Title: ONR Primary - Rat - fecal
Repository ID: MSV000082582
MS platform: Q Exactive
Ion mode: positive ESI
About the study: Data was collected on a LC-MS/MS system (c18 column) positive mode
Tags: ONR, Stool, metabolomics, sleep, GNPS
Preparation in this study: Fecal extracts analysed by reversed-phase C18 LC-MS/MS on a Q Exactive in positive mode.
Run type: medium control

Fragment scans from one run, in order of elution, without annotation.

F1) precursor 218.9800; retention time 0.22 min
218.9836; 100
190.9885; 21
200.9727; 17
162.9940; 3
134.9987; 3
191.9890; 2
172.9778; 2
201.9738; 2
153.0092; 1
84.9597; 1
182.9627; 1

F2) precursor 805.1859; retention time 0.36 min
198.9853; 100
463.0681; 79
301.0155; 77
240.9954; 65
343.0286; 29
245.0509; 22
228.9964; 18
259.0071; 17
283.0073; 17
216.9967; 11
180.9757; 10
121.0650; 10
546.9308; 7
464.0735; 5
263.0609; 5
302.0135; 5
185.0306; 5
138.0925; 5
288.8669; 5
147.9181; 5
395.3951; 5
68.0850; 4

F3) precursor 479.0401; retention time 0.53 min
316.9864; 100
214.9637; 51
334.9951; 44
479.0391; 29
298.9786; 22
196.9527; 19
172.9524; 18
359.0032; 16
170.9966; 8
274.9749; 8
158.9967; 8
261.0281; 7
219.0166; 7
244.9669; 6
244.2985; 5
189.0078; 5
201.0064; 5
82.1007; 4

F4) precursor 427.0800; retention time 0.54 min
261.0280; 100
279.0387; 60
201.0072; 38
219.0172; 31
170.9967; 29
321.0496; 24
189.0070; 23
243.0177; 23
158.9964; 19
237.0284; 18
177.0068; 16
98.9755; 15
182.9965; 8
143.0019; 6
427.0745; 6
116.9858; 5
231.0182; 5
280.0419; 5
291.0373; 4
205.9254; 4
331.9558; 4
273.0289; 4

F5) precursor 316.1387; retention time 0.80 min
223.9099; 100
295.6819; 97
154.9415; 95
101.0701; 86
150.1826; 82

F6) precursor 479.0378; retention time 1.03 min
316.9853; 100
334.9953; 43
479.0385; 30
298.9763; 14
219.0177; 12
214.9636; 11
274.9748; 11
98.9754; 8
91.8716; 7

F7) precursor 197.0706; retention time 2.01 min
197.0708; 100
113.9636; 59
131.9739; 33
72.9374; 14
114.9666; 4
90.9479; 4

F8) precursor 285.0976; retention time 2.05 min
285.0977; 100
214.0974; 18
260.1027; 15
164.9217; 3
196.0609; 3
250.2766; 3
178.2269; 3
68.9570; 3
57.0747; 2

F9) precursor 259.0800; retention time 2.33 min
259.0821; 100
172.9537; 12
188.0820; 12
97.0286; 12
213.9683; 8
232.0724; 8
195.9576; 6
145.8134; 6
222.8501; 5

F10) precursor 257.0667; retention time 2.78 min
257.0666; 100
140.0680; 39
186.0664; 30
230.0558; 25
233.8908; 6
195.7744; 6
60.0597; 5
53.0332; 5

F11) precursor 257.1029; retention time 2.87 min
257.1039; 100
140.0682; 36
186.1028; 31
214.0979; 10
232.0203; 7
204.1551; 7
212.9959; 7
141.8412; 6
135.0968; 6

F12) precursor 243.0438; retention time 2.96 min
197.0121; 100
215.0228; 30
179.0016; 16
220.0288; 6
56.9652; 5

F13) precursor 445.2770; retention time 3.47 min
445.2774; 100
364.1429; 7
142.1573; 6
301.9851; 6

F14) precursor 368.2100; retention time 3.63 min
368.2127; 100
91.9128; 58
301.8555; 16
205.9557; 14
106.8998; 14

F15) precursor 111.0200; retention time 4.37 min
88.0042; 100
87.0040; 65
97.0095; 59
89.0020; 14
70.9581; 8
98.0074; 7
96.0092; 7
55.0547; 7
83.0494; 4
88.9686; 4
72.9374; 3

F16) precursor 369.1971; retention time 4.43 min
229.0745; 100
269.1060; 77
351.1799; 71
333.1728; 65
251.0952; 20
287.1153; 17
247.0861; 17
187.8711; 10

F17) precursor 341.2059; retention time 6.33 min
341.2064; 100
323.1960; 26
62.9821; 25
140.9829; 3
128.8246; 3
89.9880; 3
60.0261; 2

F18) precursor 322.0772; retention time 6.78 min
299.0613; 100
281.0501; 11
300.0612; 11
283.0298; 10

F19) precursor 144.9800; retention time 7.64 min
121.9661; 100
62.9294; 19
103.9555; 12
144.9820; 5

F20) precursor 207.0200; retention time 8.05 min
115.9640; 100
133.9745; 34
184.0014; 14
165.9908; 7
156.9908; 5
116.9726; 4

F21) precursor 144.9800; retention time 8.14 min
121.9661; 100
62.9294; 18
103.9555; 12
144.9820; 5

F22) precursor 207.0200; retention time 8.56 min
115.9640; 100
133.9745; 33
184.0014; 11
165.9909; 7
156.9907; 6
116.9727; 4

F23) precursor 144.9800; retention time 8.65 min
121.9660; 100
62.9294; 19
103.9554; 12
144.9820; 5

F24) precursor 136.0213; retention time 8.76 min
136.0215; 100
109.0759; 3

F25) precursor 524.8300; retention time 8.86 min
184.8891; 100
252.8769; 54
320.8654; 31
120.0266; 6
105.1037; 6

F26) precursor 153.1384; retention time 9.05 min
153.1386; 100
89.0020; 21
88.0044; 15
100.0138; 9
98.0074; 9
117.9593; 6
112.0177; 3
135.9704; 3
97.0097; 3
115.9642; 2
101.0113; 2
90.0005; 2
109.0194; 2
140.9760; 2
129.9789; 2

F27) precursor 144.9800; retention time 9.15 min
121.9660; 100
62.9294; 18
103.9555; 13
144.9820; 6

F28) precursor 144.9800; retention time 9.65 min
121.9661; 100
62.9294; 19
103.9555; 12
144.9821; 6

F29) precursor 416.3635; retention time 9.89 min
151.0754; 100
416.3639; 51
191.1065; 31
150.0677; 16
177.0912; 14
152.0801; 6
205.1220; 5
91.9150; 4
272.2797; 3
213.0125; 3

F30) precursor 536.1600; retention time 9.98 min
299.0612; 100
167.0554; 42
91.0574; 20
149.0448; 19
344.9767; 15
300.0625; 14
281.0504; 12
263.9579; 11
195.9707; 11
415.0370; 9
73.0471; 9
359.0301; 9
239.0961; 8
331.9449; 6
283.0303; 6
225.0426; 5
223.0650; 4

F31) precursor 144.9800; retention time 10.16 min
121.9661; 100
62.9294; 20
103.9555; 13
144.9821; 6

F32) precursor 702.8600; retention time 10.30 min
226.9516; 100
90.9767; 51
158.9642; 48
416.9086; 6
362.9276; 5
226.1874; 5
252.7209; 5
106.0374; 4

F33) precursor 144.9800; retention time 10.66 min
121.9660; 100
62.9294; 19
103.9555; 13
144.9820; 6

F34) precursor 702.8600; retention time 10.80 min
226.9516; 100
158.9644; 58
90.9768; 58
149.9870; 6
373.2103; 6
335.1791; 6

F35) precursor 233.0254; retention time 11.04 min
104.0083; 100
87.9772; 38
147.0145; 11
105.0029; 7
225.9905; 7
170.9559; 6
77.0359; 5

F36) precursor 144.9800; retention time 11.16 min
121.9660; 100
62.9294; 17
103.9555; 11
144.9821; 6

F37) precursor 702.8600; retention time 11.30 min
226.9518; 100
90.9767; 84
158.9639; 77
362.9264; 10
434.1974; 8
380.9420; 8
510.9275; 8
99.0689; 7
267.8401; 7

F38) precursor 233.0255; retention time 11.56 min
104.0084; 100
87.9771; 42
147.0140; 15
105.0035; 14
121.9481; 7
154.9528; 6
111.8611; 6
168.1870; 6
159.0424; 6
67.9999; 5
61.9772; 5

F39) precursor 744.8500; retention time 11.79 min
200.9521; 100
64.9778; 52
336.9265; 24
90.9766; 6
226.9512; 4
158.9639; 4
404.9147; 3

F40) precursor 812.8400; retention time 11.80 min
200.9520; 100
64.9777; 52
336.9262; 19
90.9765; 14
226.9527; 9
158.9651; 8
404.9171; 7

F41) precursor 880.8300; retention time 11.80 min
200.9522; 100
64.9777; 43
336.9271; 26
90.9769; 15
158.9643; 8
226.9514; 4
404.9124; 4

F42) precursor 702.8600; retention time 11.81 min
226.9515; 100
158.9641; 57
90.9766; 52
362.9244; 11
64.9777; 5
294.9371; 3
